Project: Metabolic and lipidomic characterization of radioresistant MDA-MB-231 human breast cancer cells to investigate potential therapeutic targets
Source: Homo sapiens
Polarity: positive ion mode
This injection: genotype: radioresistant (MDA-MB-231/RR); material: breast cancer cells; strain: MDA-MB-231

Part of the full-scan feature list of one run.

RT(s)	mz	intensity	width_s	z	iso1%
72	808.8	3.7e4	5	-	-
72	759.5	3.4e4	6	-	-
72	484.8	2.6e4	14	-	-
72	616.8	2.6e4	1	-	-
72	702.4	2.1e4	3	-	-
72	778.4	2.1e4	3	-	-
72	676.3	2.0e4	9	-	-
72	579.5	2.8e4	5	-	-
72	706.6	2.6e4	8	1	57
72	822.7	2.6e4	15	-	-
72	791.0	2.5e4	14	-	-
72	720.1	3.7e4	2	-	-
72	774.6	3.4e4	5	-	-
72	827.2	2.3e4	5	-	-
72	811.8	2.0e4	2	-	-
72	1009.3	4.3e4	9	-	-
72	820.5	3.8e4	1	-	-
72	592.4	3.7e4	5	-	-
72	822.5	3.1e4	9	-	-
72	763.4	2.5e4	11	-	-
72	1059.2	2.1e4	1	-	-
72	781.5	2.1e4	6	-	-
72	586.3	2.1e4	5	-	-
73	612.1	4.3e4	6	-	-
73	626.8	3.4e4	10	-	-
73	775.1	2.8e4	2	-	-
73	598.9	2.6e4	8	-	-
73	684.1	2.6e4	6	-	-
73	841.2	2.6e4	3	1	73
73	591.3	2.4e4	4	-	-
73	779.2	2.1e4	2	-	-
73	798.6	3.2e4	7	-	-
73	986.5	2.5e4	4	-	-
73	509.0	2.3e4	2	-	-
73	590.9	2.2e4	1	-	-
73	1037.5	2.1e4	4	-	-
73	592.7	3.5e4	1	-	-
73	1035.3	2.6e4	6	-	-
73	684.0	2.4e4	5	-	-
73	815.5	2.4e4	1	-	-
73	687.6	2.1e4	5	-	-
73	597.1	2.0e4	1	-	-
73	762.5	3.5e4	7	-	-
73	577.6	3.4e4	4	-	-
73	705.5	2.2e4	2	-	-
73	614.6	2.2e4	2	-	-
73	586.1	2.2e4	14	-	-
73	746.9	2.0e4	2	-	-
73	564.5	2.0e4	2	-	-
73	641.4	2.0e4	1	-	-
73	631.1	2.0e4	4	-	-
73	895.1	2.6e4	1	-	-
73	768.6	3.4e4	2	-	-
73	766.6	2.6e4	3	-	-
73	744.4	2.4e4	5	-	-
73	823.1	2.4e4	5	-	-
73	792.4	2.3e4	6	1	59
73	781.0	2.3e4	1	-	-
73	733.5	3.4e4	9	-	-
73	746.5	2.8e4	7	-	-
73	597.9	2.7e4	4	-	-
73	896.8	2.6e4	4	1	57
73	640.2	2.6e4	6	-	-
73	833.2	2.4e4	3	-	-
73	523.5	2.4e4	2	-	-
73	643.2	2.1e4	4	-	-
73	790.0	3.8e4	11	-	-
73	622.8	2.9e4	14	-	-
73	580.1	2.8e4	9	-	-
73	614.0	2.5e4	8	-	-
73	641.8	2.4e4	2	-	-
73	623.1	2.3e4	12	-	-
73	616.0	2.2e4	5	-	-
73	566.9	2.1e4	2	-	-
74	816.3	4.0e4	5	-	-
74	608.1	3.7e4	9	-	-
74	592.2	3.3e4	1	-	-
74	985.2	3.2e4	8	-	-
74	607.8	2.9e4	7	-	-
74	718.3	2.5e4	4	-	-
74	774.6	3.0e4	15	-	-
74	1036.1	2.9e4	10	-	-
74	797.3	2.8e4	6	-	-
74	706.5	2.5e4	6	-	-
74	641.1	2.5e4	5	-	-
74	832.2	2.4e4	8	-	-
74	508.6	3.2e4	5	-	-
74	703.6	2.7e4	5	-	-
74	522.3	2.3e4	4	-	-
74	616.7	2.2e4	9	-	-
74	776.4	2.2e4	3	-	-
74	613.0	3.3e4	11	-	-
74	615.1	3.3e4	3	-	-
74	798.8	2.7e4	3	-	-
74	783.8	2.4e4	11	-	-
74	628.6	2.2e4	12	-	-
74	769.4	2.2e4	3	-	-
74	628.1	2.2e4	7	-	-
74	629.0	2.1e4	9	-	-
74	625.0	3.6e4	5	-	-
74	733.5	3.1e4	10	-	-
74	641.0	3.1e4	4	-	-
74	532.4	2.8e4	1	-	-
74	1036.8	2.5e4	3	-	-
74	946.2	2.5e4	0	-	-
74	772.6	2.4e4	8	-	-
74	1034.7	2.2e4	5	-	-
74	585.1	3.8e4	8	-	-
74	806.4	2.7e4	2	1	48
74	1070.7	2.6e4	2	-	-
74	504.6	2.1e4	4	-	-
74	768.4	2.8e4	6	-	-
74	626.5	2.6e4	5	-	-
74	631.0	2.3e4	4	-	-
74	622.5	2.3e4	9	-	-
74	719.3	2.1e4	5	-	-
74	791.3	2.0e4	4	-	-
74	639.7	2.0e4	2	-	-
74	809.4	2.4e4	3	-	-
74	1041.6	2.1e4	2	-	-
74	1043.0	2.0e4	1	-	-
75	576.2	3.4e4	7	-	-
75	1037.2	2.5e4	5	-	-
75	832.9	3.5e4	12	1	80
75	799.4	3.4e4	2	-	-
75	532.2	3.4e4	7	-	-
75	896.1	3.3e4	1	-	-
75	790.3	3.2e4	8	-	-
75	734.6	3.2e4	9	1	54
75	624.9	3.1e4	12	-	-
75	685.0	2.8e4	3	-	-
75	744.4	2.5e4	9	-	-
75	735.3	2.1e4	3	-	-
75	703.5	2.1e4	2	-	-
75	677.0	2.0e4	3	-	-
75	611.4	3.7e4	1	-	-
75	762.4	3.3e4	3	-	-
75	564.3	3.0e4	5	-	-
75	821.3	2.9e4	4	-	-
75	823.5	2.6e4	7	-	-
75	590.8	2.6e4	6	-	-
75	577.1	3.2e4	11	-	-
75	782.5	2.6e4	6	-	-
75	774.8	2.5e4	2	-	-
75	600.8	2.5e4	10	-	-
75	733.8	2.4e4	1	-	-
75	705.0	2.2e4	1	-	-
75	809.6	3.1e4	3	-	-
75	808.4	2.7e4	4	-	-
75	796.6	2.6e4	8	-	-
75	821.4	2.5e4	2	-	-
75	987.5	2.1e4	3	-	-
75	609.6	3.7e4	4	-	-
75	895.7	3.5e4	7	-	-
75	596.1	2.7e4	1	-	-
75	1039.1	2.4e4	6	-	-
75	597.0	2.1e4	2	-	-
75	734.5	3.1e4	5	-	-
75	782.6	2.9e4	6	-	-
75	584.9	2.9e4	3	-	-
75	522.6	2.7e4	10	-	-
75	796.5	2.6e4	7	-	-
75	769.3	2.2e4	3	-	-
75	590.2	2.2e4	2	-	-
75	828.7	2.2e4	5	-	-
75	578.1	3.6e4	3	-	-
75	585.3	2.6e4	1	-	-
75	574.8	2.3e4	6	-	-
75	830.9	2.3e4	11	-	-
75	630.9	2.2e4	2	-	-
76	1008.8	3.3e4	3	1	101
76	611.6	2.8e4	2	-	-
76	704.4	2.7e4	6	-	-
76	575.5	2.5e4	7	-	-
76	565.1	2.2e4	8	-	-
76	766.3	2.0e4	7	-	-
76	795.6	2.7e4	8	-	-
76	768.3	2.4e4	3	-	-
76	843.3	2.1e4	3	-	-
76	814.8	3.7e4	7	-	-
76	1035.7	3.2e4	15	-	-
76	577.3	2.9e4	9	-	-
76	1034.8	2.6e4	6	-	-
76	822.7	2.5e4	2	-	-
76	832.8	3.4e4	10	-	-
76	504.6	2.7e4	5	-	-
76	537.2	2.5e4	3	-	-
76	625.7	2.3e4	5	-	-
76	812.6	2.1e4	4	-	-
76	564.4	3.0e4	1	-	-
76	624.6	2.6e4	6	-	-
76	670.4	2.3e4	2	-	-
76	792.8	2.2e4	4	-	-
76	748.7	2.2e4	4	-	-
76	639.0	2.2e4	1	-	-
76	593.7	3.4e4	12	-	-
76	799.4	3.1e4	4	-	-
76	806.0	2.8e4	2	-	-
76	784.1	2.5e4	3	-	-
76	795.7	2.3e4	7	-	-
